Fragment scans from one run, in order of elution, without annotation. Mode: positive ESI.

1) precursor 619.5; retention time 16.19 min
311.2 (6%)
367.5 (6%)
379.5 (9%)
381.5 (5%)
385.4 (7%)
397.3 (14%)
433.5 (19%)
451.4 (33%)
469.6 (28%)
487.6 (10%)
529.6 (35%)
547.5 (20%)
583.6 (6%)
601.5 (100%)

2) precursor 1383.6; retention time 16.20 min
642.7 (39%)
643.8 (32%)
644.9 (13%)
701.5 (77%)
702.6 (100%)
703.8 (40%)
704.8 (98%)
773.4 (12%)
811.3 (20%)
836.5 (20%)
948.5 (14%)
973.7 (46%)
1221.2 (12%)
1366.3 (16%)

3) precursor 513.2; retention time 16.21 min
173.2 (4%)
271.5 (4%)
351.4 (6%)
363.3 (4%)
379.7 (3%)
381.3 (6%)
397.2 (4%)
399.3 (8%)
417.1 (4%)
417.7 (10%)
435.5 (50%)
453.5 (100%)
494.5 (4%)
495.5 (32%)

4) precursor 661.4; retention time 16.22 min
241.2 (9%)
405.4 (9%)
415.4 (24%)
433.5 (43%)
451.5 (49%)
493.5 (21%)
511.3 (12%)
529.6 (12%)
583.6 (22%)
601.6 (100%)
603.6 (30%)
617.7 (50%)
643.6 (72%)
661.6 (10%)

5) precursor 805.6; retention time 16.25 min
569.5 (6%)
587.6 (11%)
683.6 (3%)
701.7 (14%)
719.6 (3%)
725.6 (3%)
743.6 (39%)
745.7 (8%)
761.6 (100%)
769.6 (5%)
787.6 (67%)

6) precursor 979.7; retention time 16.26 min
365.2 (7%)
407.2 (39%)
437.3 (30%)
467.3 (57%)
509.3 (6%)
527.3 (100%)
528.4 (7%)
817.6 (68%)
818.7 (13%)
893.7 (6%)
909.7 (18%)
910.7 (5%)
921.7 (14%)
979.7 (41%)

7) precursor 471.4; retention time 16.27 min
253.3 (6%)
271.3 (8%)
289.4 (12%)
313.3 (4%)
321.2 (3%)
343.6 (5%)
365.4 (4%)
367.5 (4%)
381.5 (5%)
383.5 (4%)
399.5 (12%)
417.4 (10%)
435.5 (41%)
453.4 (100%)

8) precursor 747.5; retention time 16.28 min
415.5 (5%)
433.5 (12%)
451.5 (11%)
493.5 (8%)
511.3 (7%)
529.6 (8%)
643.6 (18%)
651.6 (3%)
669.6 (9%)
685.7 (8%)
687.6 (100%)
703.7 (28%)
711.7 (4%)
729.5 (54%)

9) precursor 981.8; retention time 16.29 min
407.3 (41%)
408.3 (24%)
437.3 (26%)
438.3 (21%)
467.3 (42%)
468.4 (38%)
469.4 (22%)
527.4 (80%)
528.3 (71%)
529.4 (63%)
818.8 (30%)
819.7 (100%)
911.7 (31%)
981.7 (85%)

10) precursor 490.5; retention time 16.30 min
257.1 (4%)
391.5 (10%)
425.5 (17%)
426.4 (5%)
438.6 (38%)
446.4 (8%)
447.5 (4%)
452.4 (14%)
453.1 (5%)
467.0 (7%)
472.5 (47%)
473.5 (8%)
481.4 (100%)
482.3 (4%)

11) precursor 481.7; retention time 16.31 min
391.3 (29%)
411.5 (32%)
424.5 (60%)
432.4 (12%)
438.5 (11%)
439.2 (9%)
443.5 (10%)
452.5 (60%)
458.4 (10%)
463.4 (38%)
467.4 (9%)
472.4 (100%)
473.1 (19%)
481.3 (28%)

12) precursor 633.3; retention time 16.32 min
253.2 (67%)
255.3 (49%)
327.5 (79%)
337.4 (39%)
351.4 (36%)
361.1 (58%)
367.5 (50%)
377.7 (36%)
397.6 (66%)
435.5 (70%)
447.3 (75%)
453.5 (53%)
483.6 (61%)
615.5 (100%)

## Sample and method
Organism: Actaea racemosa
MS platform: LTQ XL
Run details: material: seed extract
Dataset: Analysis of botanicals and botanical supplements by LC-MS/MS-based molecular networking: approaches for annotating plant metabolites and authentication
